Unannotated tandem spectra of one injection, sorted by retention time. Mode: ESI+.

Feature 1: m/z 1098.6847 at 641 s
212.955 98
421.904 100
423.901 208
425.908 93
436.925 95
438.923 215
473.817 199
474.835 176
475.816 176
476.834 143
515.844 311
517.842 987
518.845 180
519.841 999
520.845 169
521.838 237
1080.675 109
1098.685 95

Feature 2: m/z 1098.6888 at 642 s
395.917 84
421.902 106
423.901 266
425.903 102
436.925 83
438.923 153
473.817 167
474.835 175
475.815 155
476.833 165
515.845 278
517.842 999
518.845 206
519.841 913
520.844 166
521.838 213
1080.675 93
1098.685 85

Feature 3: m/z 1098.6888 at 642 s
212.955 93
214.953 87
421.903 123
423.901 262
425.903 105
436.926 80
438.924 196
473.817 177
474.837 155
475.814 181
476.834 171
515.845 262
517.842 999
518.845 190
519.840 945
520.843 151
521.838 240
1080.675 88

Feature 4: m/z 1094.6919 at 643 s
212.955 80
421.903 156
423.901 186
436.926 116
438.923 133
471.818 80
473.815 164
474.835 197
475.814 79
476.835 62
515.844 496
516.846 78
517.842 999
518.845 125
519.840 483
521.837 60
1078.674 107
1080.671 85

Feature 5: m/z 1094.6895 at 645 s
212.955 72
421.904 124
423.901 188
436.926 81
438.924 148
471.819 77
472.838 71
473.817 157
474.837 151
475.814 86
476.834 79
515.844 411
516.846 81
517.842 999
518.845 123
519.841 471
1078.676 113
1080.676 87

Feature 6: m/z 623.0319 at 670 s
393.972 343
413.976 224
455.987 228
475.994 285
477.990 250
540.007 824
558.017 288
623.034 999

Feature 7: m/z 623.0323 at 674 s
393.970 321
415.972 220
455.987 245
475.996 292
477.989 417
540.007 732
558.017 245
623.032 999

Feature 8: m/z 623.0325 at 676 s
331.955 206
393.971 209
455.989 210
475.992 216
477.989 325
540.005 644
558.017 259
623.032 999

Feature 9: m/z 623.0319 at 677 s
393.969 270
455.988 246
475.995 283
477.991 360
540.006 910
558.017 335
623.031 999

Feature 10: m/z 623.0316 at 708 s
331.954 295
393.971 340
413.979 245
475.994 352
477.989 485
540.006 999
558.017 326
623.031 984

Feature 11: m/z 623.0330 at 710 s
331.953 202
393.970 211
415.973 201
455.987 268
475.994 293
477.990 386
540.005 843
558.016 353
623.031 999

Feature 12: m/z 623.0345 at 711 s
393.970 284
413.976 240
415.972 236
455.986 252
475.994 330
477.989 486
540.006 847
558.016 381
623.032 999

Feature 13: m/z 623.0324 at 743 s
331.955 255
393.970 310
455.988 377
475.993 262
477.990 353
540.008 761
558.018 274
623.034 999

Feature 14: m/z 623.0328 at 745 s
331.954 223
393.970 272
475.993 325
477.989 256
540.006 707
558.017 310
623.033 999

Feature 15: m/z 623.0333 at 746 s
184.073 259
393.973 289
455.986 272
475.996 252
477.990 343
540.005 679
558.017 286
623.031 999

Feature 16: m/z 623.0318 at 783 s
393.972 356
413.977 273
477.989 411
540.006 919
558.017 396
623.032 999

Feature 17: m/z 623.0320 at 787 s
393.972 265
413.977 227
455.989 274
475.994 277
477.989 307
540.006 857
558.017 336
623.034 999

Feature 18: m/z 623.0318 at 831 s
331.953 229
393.970 351
455.988 341
475.995 318
477.990 370
540.007 859
558.016 263
623.032 999

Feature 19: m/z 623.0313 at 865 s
477.989 170
503.245 228
540.006 430
595.293 190
623.033 999

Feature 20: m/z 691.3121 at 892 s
85.101 25
184.074 46
537.524 126
538.526 50
691.314 999

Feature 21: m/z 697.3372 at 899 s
147.116 57
239.046 31
295.109 27
337.023 176
393.086 264
394.089 35
469.117 45
525.180 266
526.184 59
581.243 575
582.246 180
583.249 30
637.305 999
638.309 355
639.312 71
659.286 408
660.289 44
697.338 38

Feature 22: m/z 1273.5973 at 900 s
581.243 356
582.247 109
583.249 21
637.305 999
638.309 351
639.312 70
1273.604 108

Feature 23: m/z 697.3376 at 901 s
147.117 46
239.047 32
337.024 164
393.086 280
394.088 44
469.117 47
525.181 255
526.185 71
581.243 593
582.247 174
583.250 28
637.306 999
638.309 370
639.312 73
659.288 361
660.293 56
697.338 29

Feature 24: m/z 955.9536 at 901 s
525.180 22
581.243 259
582.246 100
637.305 999
638.309 354
639.311 80

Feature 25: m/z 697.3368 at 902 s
147.117 40
239.046 37
337.024 168
338.026 26
393.086 293
394.091 37
469.117 51
525.181 240
526.185 56
581.243 541
582.247 149
583.251 36
637.306 999
638.310 332
639.312 74
659.288 396
660.291 55
697.340 31

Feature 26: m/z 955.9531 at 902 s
525.181 24
581.244 275
582.248 94
583.249 23
637.306 999
638.310 351
639.311 78

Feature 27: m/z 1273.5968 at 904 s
204.086 33
581.243 367
582.246 127
637.306 999
638.310 360
639.313 67
1273.603 103

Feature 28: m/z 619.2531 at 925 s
444.422 163
477.991 166
540.006 267
558.015 125
587.231 145
619.256 999

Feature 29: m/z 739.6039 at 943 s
126.055 38
138.055 43
144.065 24
168.065 28
184.073 63
186.076 47
204.086 149
332.135 22
381.297 999
382.301 208
383.305 24
407.166 51

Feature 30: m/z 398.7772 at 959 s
86.097 150
124.999 178
184.073 999
185.076 73
371.254 52
398.778 587

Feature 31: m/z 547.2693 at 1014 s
95.085 43
119.085 84
135.080 44
205.159 104
459.362 108
473.197 65
476.219 52
487.250 50
488.255 45
504.252 52
516.253 60
547.271 999

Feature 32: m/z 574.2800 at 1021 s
461.270 24
487.251 58
488.251 40
491.209 26
492.214 20
493.223 53
494.227 18
501.252 20
502.259 27
503.250 39
505.260 31
514.259 19
515.249 27
530.292 146
531.240 219
531.295 52
532.244 79
574.281 999

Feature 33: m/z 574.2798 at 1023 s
459.253 21
461.270 25
487.250 76
488.253 40
492.215 31
493.222 50
494.229 22
501.254 23
503.260 38
505.224 32
505.261 43
515.250 34
530.291 167
531.240 218
531.292 47
532.242 63
574.281 999

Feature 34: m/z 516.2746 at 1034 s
487.236 107
513.414 60
516.276 999

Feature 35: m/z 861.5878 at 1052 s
86.096 29
124.999 25
126.055 31
138.055 47
168.066 37
184.073 999
185.076 59
186.077 48
204.086 156
551.267 21
582.284 76
583.291 186
584.294 67
858.566 47
859.571 25
861.591 214

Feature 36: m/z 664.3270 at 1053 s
115.086 185
514.262 52
519.277 79
541.248 94
605.316 86
664.328 999

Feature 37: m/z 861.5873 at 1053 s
125.000 22
126.054 29
138.055 51
144.066 21
168.065 43
184.073 999
185.076 60
186.077 35
204.086 214
205.090 21
567.260 30
582.284 121
583.290 250
584.294 84
656.618 22
858.567 26
858.614 21
861.589 305

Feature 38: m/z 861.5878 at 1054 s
86.096 26
126.055 37
138.055 75
168.066 50
184.073 999
185.077 70
186.076 74
204.086 238
205.089 42
551.266 26
567.260 33
582.286 124
583.292 301
584.295 93
585.300 25
656.621 29
861.591 407

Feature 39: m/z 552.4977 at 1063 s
85.029 549
144.102 47
552.498 999

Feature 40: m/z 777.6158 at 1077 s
86.096 38
104.107 65
124.999 30
126.055 84
138.055 179
144.065 46
146.981 37
168.065 80
184.073 999
185.076 72
186.076 103
204.086 498
205.090 47
572.525 79
573.528 29
774.591 92
775.596 53
777.618 48

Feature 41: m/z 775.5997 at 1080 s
86.096 30
104.107 76
125.000 28
126.055 62
132.102 22
138.055 106
144.065 30
146.981 22
168.065 63
184.073 999
185.076 66
186.076 72
204.086 331
205.090 27
572.525 56
772.585 85
773.588 53
775.594 51

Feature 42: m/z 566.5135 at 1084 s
85.029 589
133.064 77
144.102 47
203.143 50
566.515 999

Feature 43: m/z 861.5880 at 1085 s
124.999 41
138.055 60
184.073 999
185.076 80
186.077 42
204.087 168
551.268 39
567.261 61
568.270 42
582.285 279
583.292 557
584.294 215
585.301 36
839.598 38
861.589 725

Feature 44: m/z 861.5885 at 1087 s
86.097 48
126.055 44
138.055 39
184.073 999
185.076 130
186.076 70
204.087 164
551.267 59
567.260 56
568.266 36
582.283 223
583.291 576
584.295 178
585.299 39
839.602 61
840.603 39
861.590 701

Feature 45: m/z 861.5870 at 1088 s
138.055 38
168.066 32
184.073 999
185.076 136
186.076 53
204.087 112
535.236 33
551.267 41
567.259 52
568.265 27
582.284 231
583.291 523
584.294 180
585.296 37
839.601 57
840.604 39
861.589 543

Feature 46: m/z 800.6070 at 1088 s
86.097 31
104.107 140
125.000 32
132.102 42
146.982 26
184.073 999
185.076 54
797.588 20
798.600 58
800.607 172

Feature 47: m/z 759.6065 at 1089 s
86.097 31
125.000 50
126.055 23
138.055 46
168.065 26
184.073 999
185.076 60
186.076 42
196.073 23
204.086 124
556.530 33
756.544 25

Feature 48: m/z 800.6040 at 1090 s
86.097 32
104.107 191
125.000 29
132.102 71
146.981 22
184.073 999
185.076 54
204.086 27
798.600 52
800.606 266

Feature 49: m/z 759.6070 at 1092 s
86.097 26
104.107 23
125.000 39
126.055 74
138.055 131
144.065 29
168.066 68
184.073 999
185.076 47
186.076 74
196.073 22
204.086 365
205.090 27
300.289 22
556.529 114
557.533 38
756.546 20

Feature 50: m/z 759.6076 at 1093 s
86.097 27
104.107 34
125.000 38
126.055 87
138.055 161
144.065 43
168.066 98
184.073 999
185.076 61
186.076 100
196.072 26
204.086 441
205.090 49
282.279 26
300.290 27
556.530 139
557.533 59
756.596 27

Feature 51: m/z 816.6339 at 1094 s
86.097 28
104.107 204
125.000 22
132.102 57
146.981 31
184.073 999
185.076 58
537.250 26
814.624 103
816.635 218

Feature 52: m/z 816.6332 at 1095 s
86.097 42
104.107 218
132.102 55
146.981 27
184.073 999
185.076 41
537.249 23
814.622 186
816.635 221

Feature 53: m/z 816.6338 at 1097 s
86.097 32
104.107 200
125.000 29
132.102 54
184.073 999
185.077 50
537.250 20
814.621 269
816.635 208

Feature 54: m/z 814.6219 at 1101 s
86.097 36
104.107 117
125.000 35
146.982 47
184.073 999
185.076 68
810.599 26
811.604 36
812.614 45
814.621 266

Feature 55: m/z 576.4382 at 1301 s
98.984 63
155.011 89
404.426 527
405.428 183
422.437 93
576.439 999

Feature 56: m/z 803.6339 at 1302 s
86.097 68
125.000 35
126.055 43
138.055 93
144.066 26
146.982 257
168.065 42
184.073 999
185.076 56
186.077 52
196.074 25
204.087 312
205.091 34
313.274 26
600.558 42
601.560 24
621.487 63
622.488 27

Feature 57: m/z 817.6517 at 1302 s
86.097 52
125.000 25
126.055 36
138.055 59
146.982 172
168.066 33
184.073 999
185.077 54
186.076 42
204.087 169
614.573 29
633.486 42
814.632 27
815.632 20
817.654 25

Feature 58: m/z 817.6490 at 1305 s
86.097 46
125.000 22
126.054 31
138.055 68
146.982 156
168.066 31
184.073 999
185.076 51
186.076 57
204.087 206
614.572 30
633.485 24
814.575 36
814.628 23
815.575 22
815.633 21
817.652 22

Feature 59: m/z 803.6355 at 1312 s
86.097 32
125.000 29
126.055 56
138.054 101
144.065 21
146.982 38
168.065 50
184.073 999
185.076 56
186.076 64
204.087 297
205.090 25
600.556 41
803.636 27

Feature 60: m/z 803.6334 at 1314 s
125.000 36
126.055 59
138.055 133
146.983 31
168.066 60
184.073 999
185.075 54
186.076 85
204.086 349
205.090 42
600.555 59

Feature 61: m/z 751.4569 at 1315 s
126.054 89
138.055 64
184.073 999
185.077 116
186.076 141
204.087 477
205.089 54
332.134 72
350.145 54
407.165 100
747.569 57

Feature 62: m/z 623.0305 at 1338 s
477.988 496
540.007 738
558.017 306
623.033 999

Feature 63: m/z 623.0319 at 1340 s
331.953 280
393.970 274
475.994 262
477.989 345
540.006 693
558.016 251
623.034 999

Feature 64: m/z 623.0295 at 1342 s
351.959 232
393.970 349
455.987 239
475.997 290
477.989 489
540.006 998
558.018 327
623.032 999

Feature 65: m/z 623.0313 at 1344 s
331.955 286
475.992 227
477.989 275
540.006 685
558.016 319
623.031 999

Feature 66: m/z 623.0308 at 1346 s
393.971 285
455.987 272
475.993 269
477.988 388
540.007 734
558.018 310
623.032 999

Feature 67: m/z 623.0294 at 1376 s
393.971 270
455.988 285
475.994 300
477.989 384
540.007 782
623.031 999

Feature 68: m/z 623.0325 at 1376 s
393.972 336
413.976 287
475.994 330
477.991 472
540.006 862
558.017 266
623.035 999

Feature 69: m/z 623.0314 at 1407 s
393.970 245
455.987 245
475.995 332
477.990 313
540.005 863
623.032 999

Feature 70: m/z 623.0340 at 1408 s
393.969 285
475.994 252
477.989 367
540.007 664
558.018 347
623.030 999

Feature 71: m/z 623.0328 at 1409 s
393.971 453
475.992 337
477.988 500
540.006 869
558.016 406
623.032 999

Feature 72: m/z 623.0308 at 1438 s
393.971 345
455.989 257
475.993 332
477.988 463
540.005 823
558.017 383
623.032 999

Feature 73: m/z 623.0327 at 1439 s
393.970 410
455.986 354
475.993 484
477.990 521
540.005 996
558.017 388
623.033 999

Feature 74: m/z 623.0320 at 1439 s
331.954 232
393.971 392
415.971 286
455.987 333
475.993 364
477.989 477
540.006 938
558.019 300
623.031 999

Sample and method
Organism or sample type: Ianthella (sponge)
Run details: extract: dichloromethane-methanol (1:1); method: C18 reversed phase, positive ESI, Bruker ImpactII Qq-TOF; setting: Guam; material: frozen sponge tissue
Data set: Mass spec data for marine sponges of disparate phylogeny
MassIVE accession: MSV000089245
